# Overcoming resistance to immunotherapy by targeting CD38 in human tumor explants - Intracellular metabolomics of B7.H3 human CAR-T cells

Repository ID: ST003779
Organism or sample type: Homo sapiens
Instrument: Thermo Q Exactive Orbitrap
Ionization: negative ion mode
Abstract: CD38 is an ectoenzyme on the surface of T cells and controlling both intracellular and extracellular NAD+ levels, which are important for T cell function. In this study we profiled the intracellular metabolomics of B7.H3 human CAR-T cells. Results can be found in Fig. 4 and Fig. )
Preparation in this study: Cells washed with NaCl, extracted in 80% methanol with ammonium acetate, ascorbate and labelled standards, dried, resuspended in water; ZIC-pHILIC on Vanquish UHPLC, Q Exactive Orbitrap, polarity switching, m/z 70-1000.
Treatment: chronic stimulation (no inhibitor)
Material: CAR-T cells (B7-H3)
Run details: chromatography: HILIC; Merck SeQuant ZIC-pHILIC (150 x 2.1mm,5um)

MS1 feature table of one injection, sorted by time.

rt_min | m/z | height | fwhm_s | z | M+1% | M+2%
10.46 | 430.061 | 1.6e5 | 13 | - | - | -
10.48 | 405.028 | 1.3e6 | 22 | - | - | -
10.48 | 193.023 | 1.3e6 | 22 | - | - | -
10.48 | 361.038 | 7.9e5 | 23 | - | - | -
10.48 | 502.979 | 5.2e5 | 14 | - | - | -
10.48 | 304.989 | 3.3e5 | 20 | - | - | -
10.48 | 409.071 | 3.3e5 | 9 | - | - | -
10.48 | 151.051 | 3.0e5 | 15 | - | - | -
10.48 | 601.069 | 2.3e5 | 12 | - | - | -
10.48 | 461.023 | 2.0e5 | 15 | - | - | -
10.48 | 436.053 | 1.9e5 | 19 | - | - | -
10.48 | 163.051 | 1.9e5 | 13 | - | - | -
10.48 | 233.006 | 1.8e5 | 21 | - | - | -
10.48 | 206.996 | 1.7e5 | 17 | - | - | -
10.50 | 505.030 | 1.0e6 | 16 | 1 | 19 | -
10.50 | 443.013 | 8.4e5 | 16 | 1 | 21 | -
10.50 | 130.998 | 8.2e5 | 24 | - | - | -
10.50 | 299.038 | 4.0e5 | 20 | - | - | -
10.50 | 520.989 | 4.0e5 | 13 | - | - | -
10.50 | 655.058 | 3.5e5 | 12 | - | - | -
10.50 | 504.033 | 2.9e5 | 14 | - | - | -
10.50 | 488.022 | 2.6e5 | 15 | - | - | -
10.50 | 442.052 | 2.2e5 | 20 | - | - | -
10.50 | 343.041 | 2.1e5 | 15 | - | - | -
10.50 | 413.014 | 1.9e5 | 20 | - | - | -
10.50 | 635.012 | 1.6e5 | 17 | - | - | -
10.50 | 469.009 | 1.5e5 | 21 | - | - | -
10.52 | 343.028 | 1.2e6 | 21 | - | - | -
10.52 | 429.057 | 1.1e6 | 16 | - | - | -
10.52 | 347.042 | 6.3e5 | 16 | - | - | -
10.52 | 251.016 | 4.9e5 | 20 | - | - | -
10.52 | 619.038 | 4.0e5 | 15 | - | - | -
10.52 | 251.003 | 3.0e5 | 28 | - | - | -
10.52 | 263.016 | 2.8e5 | 21 | - | - | -
10.52 | 301.017 | 2.5e5 | 21 | - | - | -
10.52 | 513.015 | 2.5e5 | 14 | - | - | -
10.52 | 523.040 | 2.3e5 | 16 | - | - | -
10.52 | 248.973 | 1.9e5 | 70 | - | - | -
10.52 | 293.012 | 1.9e5 | 22 | - | - | -
10.52 | 590.994 | 1.6e5 | 13 | - | - | -
10.53 | 281.027 | 7.5e5 | 20 | - | - | -
10.53 | 213.001 | 6.0e5 | 22 | - | - | -
10.53 | 637.049 | 4.8e5 | 16 | 1 | 26 | -
10.53 | 116.983 | 3.3e5 | 48 | - | - | -
10.53 | 319.047 | 3.3e5 | 17 | - | - | -
10.53 | 208.046 | 3.1e5 | 17 | - | - | -
10.53 | 362.041 | 3.0e5 | 20 | - | - | -
10.53 | 503.981 | 1.7e5 | 13 | - | - | -
10.53 | 190.949 | 1.5e5 | 19 | - | - | -
10.55 | 363.037 | 8.5e5 | 23 | - | - | -
10.55 | 149.034 | 7.4e5 | 22 | - | - | -
10.55 | 365.053 | 5.9e5 | 17 | 1 | 19 | -
10.55 | 147.024 | 4.2e5 | 17 | - | - | -
10.55 | 146.975 | 3.9e5 | 22 | - | - | -
10.55 | 417.051 | 3.8e5 | 12 | - | - | -
10.55 | 306.968 | 3.4e5 | 20 | - | - | -
10.55 | 486.023 | 3.4e5 | 21 | - | - | -
10.55 | 171.012 | 2.7e5 | 99 | - | - | -
10.55 | 191.031 | 2.6e5 | 28 | - | - | -
10.55 | 86.033 | 2.1e5 | 15 | - | - | -
10.55 | 440.997 | 2.0e5 | 10 | - | - | -
10.55 | 365.010 | 1.7e5 | 19 | - | - | -
10.55 | 190.990 | 1.6e5 | 21 | - | - | -
10.55 | 266.998 | 1.5e5 | 8 | - | - | -
10.55 | 695.191 | 1.5e5 | 19 | - | - | -
10.55 | 147.077 | 1.5e5 | 13 | - | - | -
10.57 | 71.014 | 1.4e6 | 21 | - | - | -
10.57 | 73.029 | 1.1e6 | 17 | - | - | -
10.57 | 313.003 | 1.0e6 | 44 | - | - | -
10.57 | 96.977 | 8.0e5 | 12 | - | - | -
10.57 | 397.042 | 6.7e5 | 13 | - | - | -
10.57 | 381.048 | 5.5e5 | 23 | 1 | 20 | -
10.57 | 166.043 | 4.3e5 | 17 | - | - | -
10.57 | 173.026 | 3.9e5 | 15 | - | - | -
10.57 | 249.025 | 3.8e5 | 27 | - | - | -
10.57 | 154.998 | 3.2e5 | 24 | - | - | -
10.57 | 228.996 | 2.7e5 | 10 | - | - | -
10.57 | 435.058 | 2.1e5 | 24 | - | - | -
10.57 | 191.090 | 2.0e5 | 8 | - | - | -
10.57 | 583.059 | 1.8e5 | 9 | - | - | -
10.57 | 422.026 | 1.8e5 | 8 | - | - | -
10.57 | 189.021 | 1.8e5 | 9 | - | - | -
10.57 | 295.995 | 1.7e5 | 24 | - | - | -
10.57 | 194.027 | 1.6e5 | 14 | - | - | -
10.57 | 380.050 | 1.5e5 | 28 | - | - | -
10.59 | 293.996 | 6.9e5 | 24 | - | - | -
10.59 | 239.016 | 6.3e5 | 12 | - | - | -
10.59 | 399.041 | 5.0e5 | 15 | - | - | -
10.59 | 131.023 | 4.1e5 | 21 | - | - | -
10.59 | 216.019 | 4.1e5 | 17 | - | - | -
10.59 | 423.022 | 3.6e5 | 10 | - | - | -
10.59 | 250.986 | 3.4e5 | 24 | - | - | -
10.59 | 312.007 | 2.8e5 | 37 | - | - | -
10.59 | 124.019 | 2.3e5 | 10 | - | - | -
10.59 | 344.031 | 2.3e5 | 19 | - | - | -
10.59 | 269.012 | 2.0e5 | 12 | - | - | -
10.59 | 147.037 | 1.9e5 | 23 | - | - | -
10.59 | 346.046 | 1.8e5 | 17 | - | - | -
10.59 | 289.000 | 1.7e5 | 16 | - | - | -
10.59 | 235.026 | 1.7e5 | 15 | - | - | -
10.61 | 379.032 | 1.2e6 | 16 | 1 | 13 | -
10.61 | 265.056 | 5.2e5 | 14 | - | - | -
10.61 | 168.954 | 2.3e5 | 24 | - | - | -
10.61 | 188.986 | 1.9e5 | 38 | - | - | -
10.63 | 140.011 | 8.5e5 | 13 | - | - | -
10.63 | 371.974 | 3.2e5 | 45 | - | - | -
10.63 | 129.024 | 3.1e5 | 8 | - | - | -
10.63 | 421.023 | 2.4e5 | 12 | - | - | -
10.63 | 251.040 | 2.1e5 | 29 | - | - | -
10.65 | 242.030 | 6.7e5 | 15 | - | - | -
10.65 | 341.072 | 4.5e5 | 41 | - | - | -
10.65 | 378.036 | 2.7e5 | 16 | - | - | -
10.65 | 192.972 | 2.4e5 | 29 | - | - | -
10.65 | 396.046 | 1.8e5 | 20 | - | - | -
10.67 | 223.024 | 3.9e5 | 12 | - | - | -
10.67 | 252.993 | 1.5e5 | 22 | - | - | -
10.69 | 390.981 | 1.4e6 | 79 | 1 | 16 | 8
10.69 | 285.024 | 4.1e5 | 13 | - | - | -
10.69 | 219.050 | 2.7e5 | 13 | - | - | -
10.69 | 241.035 | 2.2e5 | 26 | - | - | -
10.69 | 245.971 | 2.0e5 | 19 | - | - | -
10.71 | 372.970 | 1.4e6 | 48 | - | - | -
10.71 | 93.034 | 1.8e5 | 444 | - | - | -
10.71 | 404.044 | 1.8e5 | 7 | - | - | -
10.71 | 324.033 | 1.6e5 | 9 | - | - | -
10.73 | 371.025 | 8.8e5 | 12 | 1 | 18 | -
10.73 | 468.958 | 5.1e5 | 28 | 1 | 25 | -
10.73 | 450.947 | 2.9e5 | 25 | - | - | -
10.73 | 386.034 | 2.6e5 | 8 | - | - | -
10.75 | 258.061 | 9.2e5 | 11 | 1 | 12 | -
10.75 | 389.985 | 3.7e5 | 78 | - | - | -
10.75 | 364.984 | 2.5e5 | 20 | - | - | -
10.75 | 394.030 | 2.3e5 | 16 | - | - | -
10.75 | 212.056 | 1.9e5 | 12 | - | - | -
10.75 | 240.051 | 1.8e5 | 14 | - | - | -
10.75 | 546.935 | 1.8e5 | 27 | - | - | -
10.75 | 94.977 | 1.6e5 | 36 | - | - | -
10.77 | 302.051 | 9.9e5 | 9 | 1 | 14 | -
10.77 | 395.027 | 9.6e5 | 30 | 1 | 15 | -
10.77 | 110.024 | 4.8e5 | 54 | - | - | -
10.77 | 503.161 | 4.4e5 | 25 | 1 | 26 | -
10.77 | 194.007 | 4.4e5 | 9 | - | - | -
10.77 | 442.962 | 3.3e5 | 19 | - | - | -
10.77 | 362.035 | 2.4e5 | 8 | - | - | -
10.77 | 182.045 | 2.3e5 | 13 | - | - | -
10.77 | 284.973 | 2.0e5 | 18 | - | - | -
10.79 | 226.035 | 5.6e5 | 11 | - | - | -
10.79 | 170.009 | 5.1e5 | 9 | - | - | -
10.79 | 126.019 | 4.5e5 | 12 | - | - | -
10.79 | 259.022 | 2.9e5 | 19 | - | - | -
10.79 | 198.040 | 1.7e5 | 13 | - | - | -
10.79 | 238.035 | 1.6e5 | 12 | - | - | -
10.79 | 409.061 | 1.5e5 | 12 | - | - | -
10.81 | 127.003 | 1.3e6 | 15 | - | - | -
10.81 | 86.024 | 1.3e6 | 12 | - | - | -
10.81 | 377.016 | 1.3e6 | 23 | 1 | 13 | -
10.81 | 376.020 | 3.1e5 | 15 | - | - | -
10.81 | 203.019 | 1.7e5 | 23 | - | - | -
10.81 | 334.058 | 1.6e5 | 7 | - | - | -
10.83 | 277.056 | 1.3e6 | 20 | 1 | 12 | -
10.83 | 175.024 | 7.3e5 | 22 | - | - | -
10.83 | 142.014 | 5.6e5 | 12 | - | - | -
10.83 | 236.041 | 4.9e5 | 12 | - | - | -
10.83 | 170.045 | 4.4e5 | 12 | - | - | -
10.83 | 205.035 | 4.1e5 | 12 | - | - | -
10.83 | 369.031 | 3.4e5 | 13 | - | - | -
10.83 | 261.024 | 3.4e5 | 25 | - | - | -
10.83 | 341.108 | 2.0e5 | 19 | - | - | -
10.83 | 300.035 | 1.5e5 | 21 | - | - | -
10.85 | 337.088 | 1.1e6 | 20 | 1 | 14 | -
10.85 | 178.051 | 7.2e5 | 14 | - | - | -
10.85 | 168.990 | 4.4e5 | 11 | - | - | -
10.85 | 333.059 | 4.2e5 | 11 | - | - | -
10.85 | 187.024 | 3.7e5 | 19 | - | - | -
10.85 | 160.025 | 3.4e5 | 16 | - | - | -
10.85 | 221.030 | 3.0e5 | 15 | - | - | -
10.85 | 222.040 | 3.0e5 | 15 | - | - | -
10.85 | 363.001 | 2.4e5 | 9 | - | - | -
10.85 | 136.040 | 2.4e5 | 15 | - | - | -
10.85 | 198.985 | 2.3e5 | 18 | - | - | -
10.85 | 479.067 | 2.0e5 | 15 | - | - | -
10.85 | 194.045 | 2.0e5 | 14 | - | - | -
10.85 | 204.015 | 1.7e5 | 12 | - | - | -
10.85 | 196.025 | 1.6e5 | 20 | - | - | -
10.87 | 206.030 | 4.9e5 | 12 | - | - | -
10.87 | 333.027 | 2.7e5 | 11 | - | - | -
10.88 | 365.053 | 1.4e6 | 8 | 1 | 13 | -
10.88 | 236.987 | 1.1e6 | 9 | - | - | -
10.88 | 201.038 | 6.8e5 | 9 | - | - | -
10.88 | 280.977 | 6.5e5 | 19 | - | - | -
10.88 | 407.083 | 5.1e5 | 16 | 1 | 19 | -
10.88 | 78.959 | 3.7e5 | 23 | - | - | -
10.88 | 125.024 | 3.6e5 | 21 | - | - | -
10.88 | 362.084 | 3.5e5 | 21 | - | - | -
10.88 | 351.037 | 3.0e5 | 13 | - | - | -
10.88 | 299.014 | 2.6e5 | 12 | - | - | -
10.88 | 409.098 | 2.5e5 | 19 | - | - | -
10.88 | 357.958 | 2.4e5 | 14 | - | - | -
10.88 | 153.019 | 2.1e5 | 32 | - | - | -
10.88 | 367.039 | 2.0e5 | 18 | - | - | -
10.88 | 319.011 | 1.9e5 | 8 | - | - | -
10.88 | 170.997 | 1.6e5 | 20 | - | - | -
10.90 | 279.071 | 1.2e6 | 13 | 1 | 10 | -
10.90 | 283.029 | 9.3e5 | 12 | - | - | -
10.90 | 161.045 | 8.1e5 | 12 | - | - | -
10.90 | 314.965 | 7.6e5 | 9 | - | - | -
10.90 | 323.061 | 6.1e5 | 18 | - | - | -
10.90 | 427.035 | 4.3e5 | 12 | 1 | 19 | -
10.90 | 364.056 | 3.6e5 | 8 | - | - | -
10.90 | 359.119 | 3.2e5 | 9 | - | - | -
10.90 | 235.991 | 3.1e5 | 9 | - | - | -
10.90 | 321.063 | 3.1e5 | 7 | - | - | -
10.90 | 241.030 | 2.7e5 | 12 | - | - | -
10.90 | 436.932 | 2.7e5 | 12 | - | - | -
10.90 | 379.068 | 2.6e5 | 12 | - | - | -
10.90 | 397.079 | 2.6e5 | 8 | - | - | -
10.90 | 221.012 | 2.6e5 | 11 | - | - | -
10.90 | 313.968 | 2.5e5 | 11 | - | - | -
10.90 | 505.012 | 2.4e5 | 12 | - | - | -
10.90 | 335.025 | 1.9e5 | 12 | - | - | -
10.90 | 367.105 | 1.9e5 | 8 | - | - | -
10.90 | 360.010 | 1.8e5 | 12 | - | - | -
10.90 | 277.032 | 1.7e5 | 8 | - | - | -
10.90 | 356.062 | 1.7e5 | 11 | - | - | -
10.90 | 279.981 | 1.6e5 | 16 | - | - | -
10.90 | 208.993 | 1.6e5 | 16 | - | - | -
10.90 | 264.473 | 1.5e5 | 16 | - | - | -
10.92 | 170.993 | 1.2e6 | 12 | - | - | -
10.92 | 243.062 | 1.1e6 | 12 | 1 | 12 | -
10.92 | 358.955 | 8.8e5 | 14 | - | - | -
10.92 | 361.007 | 7.5e5 | 11 | 1 | 20 | -
10.92 | 233.030 | 3.2e5 | 26 | - | - | -
10.92 | 431.046 | 3.0e5 | 16 | - | - | -
10.92 | 213.051 | 2.7e5 | 11 | - | - | -
10.92 | 229.035 | 2.6e5 | 29 | - | - | -
10.92 | 287.953 | 2.4e5 | 15 | - | - | -
10.92 | 263.976 | 2.3e5 | 14 | - | - | -
10.92 | 282.033 | 2.2e5 | 12 | - | - | -
10.92 | 261.061 | 2.1e5 | 12 | - | - | -
10.92 | 169.014 | 1.9e5 | 27 | - | - | -
10.92 | 234.913 | 1.8e5 | 12 | - | - | -
10.92 | 215.019 | 1.7e5 | 27 | - | - | -
10.92 | 274.056 | 1.6e5 | 15 | - | - | -
10.92 | 295.054 | 1.6e5 | 12 | - | - | -
10.92 | 242.054 | 1.5e5 | 13 | - | - | -
10.92 | 392.942 | 1.5e5 | 6 | - | - | -
10.94 | 140.983 | 7.6e5 | 12 | - | - | -
10.94 | 124.988 | 7.5e5 | 12 | - | - | -
10.94 | 426.021 | 5.6e5 | 14 | - | - | -
10.94 | 174.946 | 4.7e5 | 18 | - | - | -
10.94 | 461.057 | 4.4e5 | 13 | - | - | -
10.94 | 194.905 | 4.0e5 | 19 | - | - | -
10.94 | 259.045 | 3.6e5 | 18 | - | - | -
10.94 | 243.014 | 3.5e5 | 14 | - | - | -
10.94 | 321.046 | 3.3e5 | 30 | - | - | -
10.94 | 205.052 | 2.1e5 | 12 | - | - | -
10.94 | 231.014 | 2.0e5 | 14 | - | - | -
10.94 | 281.051 | 1.9e5 | 18 | - | - | -
10.94 | 297.025 | 1.8e5 | 13 | - | - | -
10.94 | 279.035 | 1.7e5 | 30 | - | - | -
10.94 | 198.004 | 1.7e5 | 15 | - | - | -
10.94 | 257.040 | 1.7e5 | 15 | - | - | -
10.96 | 257.030 | 6.6e5 | 14 | - | - | -
10.96 | 270.938 | 2.0e5 | 22 | - | - | -
10.96 | 252.924 | 1.9e5 | 13 | - | - | -
10.96 | 295.066 | 1.5e5 | 21 | - | - | -
10.98 | 263.474 | 9.4e5 | 18 | - | - | -
10.98 | 445.053 | 3.0e5 | 11 | - | - | -
11.00 | 185.009 | 1.3e6 | 12 | - | - | -
11.00 | 288.949 | 9.7e5 | 16 | - | - | -
11.00 | 210.972 | 4.6e5 | 19 | - | - | -
11.00 | 141.019 | 4.3e5 | 15 | - | - | -
11.00 | 213.040 | 3.2e5 | 14 | - | - | -
11.00 | 195.029 | 2.7e5 | 12 | - | - | -
11.00 | 366.927 | 2.6e5 | 16 | - | - | -
11.00 | 465.088 | 2.5e5 | 12 | - | - | -
11.00 | 162.960 | 2.2e5 | 28 | - | - | -
11.00 | 194.939 | 1.6e5 | 21 | - | - | -
11.02 | 201.004 | 7.9e5 | 12 | - | - | -
11.02 | 336.898 | 3.8e5 | 22 | - | - | -
11.02 | 367.051 | 3.5e5 | 14 | - | - | -
11.02 | 276.931 | 2.7e5 | 29 | - | - | -
11.02 | 157.014 | 1.8e5 | 7 | - | - | -
11.02 | 421.062 | 1.5e5 | 14 | - | - | -
11.02 | 122.967 | 1.5e5 | 26 | - | - | -
11.04 | 146.993 | 6.6e5 | 7 | - | - | -
11.04 | 247.045 | 4.8e5 | 28 | - | - | -
11.04 | 307.030 | 3.0e5 | 12 | - | - | -
11.04 | 186.004 | 3.0e5 | 9 | - | - | -
11.04 | 263.040 | 2.7e5 | 32 | - | - | -
11.04 | 266.087 | 2.6e5 | 15 | - | - | -
11.04 | 380.063 | 2.3e5 | 26 | - | - | -
11.04 | 298.913 | 2.3e5 | 21 | - | - | -
11.04 | 114.019 | 2.2e5 | 25 | - | - | -
11.04 | 249.061 | 2.1e5 | 14 | - | - | -
11.04 | 257.924 | 2.0e5 | 29 | - | - | -
11.04 | 199.024 | 1.7e5 | 23 | - | - | -
11.04 | 197.009 | 1.6e5 | 20 | - | - | -
11.06 | 88.988 | 1.0e6 | 41 | - | - | -
11.06 | 149.009 | 6.1e5 | 9 | - | - | -
11.06 | 273.024 | 5.3e5 | 14 | - | - | -
11.06 | 466.942 | 5.3e5 | 9 | - | - | -
11.06 | 201.040 | 3.1e5 | 8 | - | - | -
11.06 | 395.063 | 2.7e5 | 7 | - | - | -
11.06 | 476.072 | 1.6e5 | 6 | - | - | -
11.06 | 135.945 | 1.6e5 | 28 | - | - | -
11.06 | 270.025 | 1.5e5 | 23 | - | - | -
11.08 | 425.037 | 1.2e6 | 5 | 1 | 13 | -
11.08 | 477.068 | 6.2e5 | 8 | 1 | 19 | -
11.08 | 183.029 | 2.5e5 | 23 | - | - | -
11.08 | 348.955 | 1.8e5 | 7 | - | - | -
11.08 | 311.061 | 1.6e5 | 9 | - | - | -
11.10 | 406.031 | 6.2e5 | 8 | - | - | -
11.10 | 349.021 | 3.4e5 | 9 | - | - | -
11.10 | 381.047 | 2.1e5 | 27 | - | - | -
11.10 | 326.973 | 1.8e5 | 15 | - | - | -
11.10 | 321.026 | 1.8e5 | 24 | - | - | -
11.12 | 392.015 | 1.2e6 | 13 | - | - | -
11.12 | 365.016 | 2.7e5 | 10 | - | - | -
11.12 | 118.014 | 2.3e5 | 12 | - | - | -
11.14 | 335.157 | 4.4e5 | 12 | - | - | -
11.14 | 219.175 | 3.0e5 | 438 | - | - | -
11.14 | 328.936 | 2.3e5 | 14 | - | - | -
11.14 | 496.955 | 2.3e5 | 21 | - | - | -
11.14 | 139.975 | 1.9e5 | 21 | - | - | -
11.14 | 94.993 | 1.8e5 | 29 | - | - | -
11.16 | 135.025 | 1.3e6 | 14 | - | - | -
11.16 | 422.998 | 1.3e6 | 14 | - | - | -
11.16 | 402.994 | 9.0e5 | 14 | - | - | -
11.16 | 480.981 | 5.2e5 | 27 | - | - | -
11.16 | 378.036 | 4.6e5 | 15 | - | - | -
11.16 | 408.030 | 3.8e5 | 24 | - | - | -
11.16 | 115.076 | 2.7e5 | 83 | - | - | -
11.16 | 135.017 | 2.4e5 | 16 | - | - | -
11.16 | 172.985 | 2.2e5 | 26 | - | - | -
11.18 | 565.047 | 1.3e6 | 12 | 1 | 21 | -
11.18 | 445.003 | 5.3e5 | 13 | - | - | -
11.18 | 278.056 | 4.8e5 | 15 | - | - | -
11.18 | 422.784 | 2.9e5 | 9 | 3 | 80 | -
11.18 | 710.988 | 1.8e5 | 14 | - | - | -
11.18 | 713.503 | 1.6e5 | 15 | - | - | -
11.18 | 101.060 | 1.6e5 | 143 | - | - | -
11.20 | 352.040 | 5.0e5 | 10 | - | - | -
11.20 | 452.993 | 4.9e5 | 13 | - | - | -
11.20 | 306.051 | 4.3e5 | 14 | - | - | -
11.20 | 422.794 | 2.8e5 | 12 | - | - | -
11.20 | 390.954 | 2.3e5 | 14 | - | - | -
11.20 | 534.968 | 2.2e5 | 14 | - | - | -
11.20 | 675.010 | 2.1e5 | 5 | - | - | -
11.20 | 312.984 | 1.9e5 | 20 | - | - | -
11.22 | 117.019 | 8.6e5 | 8 | - | - | -
11.22 | 105.757 | 4.2e5 | 14 | - | - | -
11.22 | 423.252 | 3.1e5 | 16 | - | - | -
11.22 | 72.993 | 2.8e5 | 15 | - | - | -
11.22 | 244.970 | 2.6e5 | 20 | - | - | -
11.24 | 350.041 | 7.3e5 | 20 | - | - | -
11.24 | 135.071 | 5.5e5 | 13 | - | - | -
11.24 | 689.006 | 4.5e5 | 10 | - | - | -
11.24 | 161.026 | 4.2e5 | 19 | - | - | -
11.24 | 474.974 | 4.2e5 | 12 | - | - | -
11.24 | 135.013 | 3.8e5 | 13 | - | - | -
11.24 | 667.022 | 3.4e5 | 13 | - | - | -
11.24 | 135.038 | 3.4e5 | 22 | - | - | -
11.24 | 334.041 | 2.2e5 | 11 | - | - | -
11.24 | 500.998 | 2.2e5 | 15 | - | - | -
11.24 | 135.042 | 2.0e5 | 16 | - | - | -
11.24 | 582.948 | 1.6e5 | 9 | - | - | -
11.24 | 312.992 | 1.5e5 | 24 | - | - | -
11.25 | 309.991 | 1.1e6 | 27 | - | - | -
11.25 | 134.047 | 3.9e5 | 34 | - | - | -
11.25 | 135.019 | 1.8e5 | 15 | - | - | -
11.25 | 562.974 | 1.6e5 | 17 | - | - | -
11.25 | 102.056 | 1.5e5 | 71 | - | - | -
11.25 | 208.046 | 1.5e5 | 8 | - | - | -
11.25 | 89.006 | 1.5e5 | 14 | - | - | -
11.27 | 95.980 | 1.3e6 | 159 | - | - | -
11.27 | 96.977 | 8.2e5 | 57 | - | - | -
11.27 | 238.007 | 5.6e5 | 36 | - | - | -
11.27 | 363.067 | 4.9e5 | 22 | - | - | -
11.27 | 134.989 | 3.9e5 | 23 | - | - | -
11.27 | 96.985 | 2.5e5 | 166 | - | - | -
11.27 | 466.985 | 2.0e5 | 16 | - | - | -
11.27 | 233.010 | 1.9e5 | 26 | - | - | -
11.29 | 338.072 | 6.0e5 | 17 | - | - | -
11.29 | 135.072 | 3.7e5 | 5 | - | - | -
11.29 | 362.050 | 2.8e5 | 11 | - | - | -
11.29 | 335.072 | 2.7e5 | 14 | - | - | -
11.29 | 313.019 | 2.7e5 | 14 | - | - | -
11.29 | 304.995 | 2.3e5 | 7 | - | - | -
11.29 | 423.258 | 2.2e5 | 5 | - | - | -
11.29 | 392.027 | 2.1e5 | 7 | - | - | -
11.29 | 640.953 | 1.8e5 | 8 | - | - | -
11.29 | 380.035 | 1.7e5 | 20 | - | - | -
11.31 | 321.046 | 4.3e5 | 18 | - | - | -
11.31 | 206.988 | 3.9e5 | 34 | - | - | -
11.33 | 200.019 | 5.5e5 | 16 | - | - | -
11.35 | 665.215 | 3.5e5 | 20 | - | - | -
11.35 | 194.996 | 2.4e5 | 44 | - | - | -
11.35 | 510.949 | 2.2e5 | 16 | - | - | -
11.35 | 394.030 | 1.9e5 | 26 | - | - | -
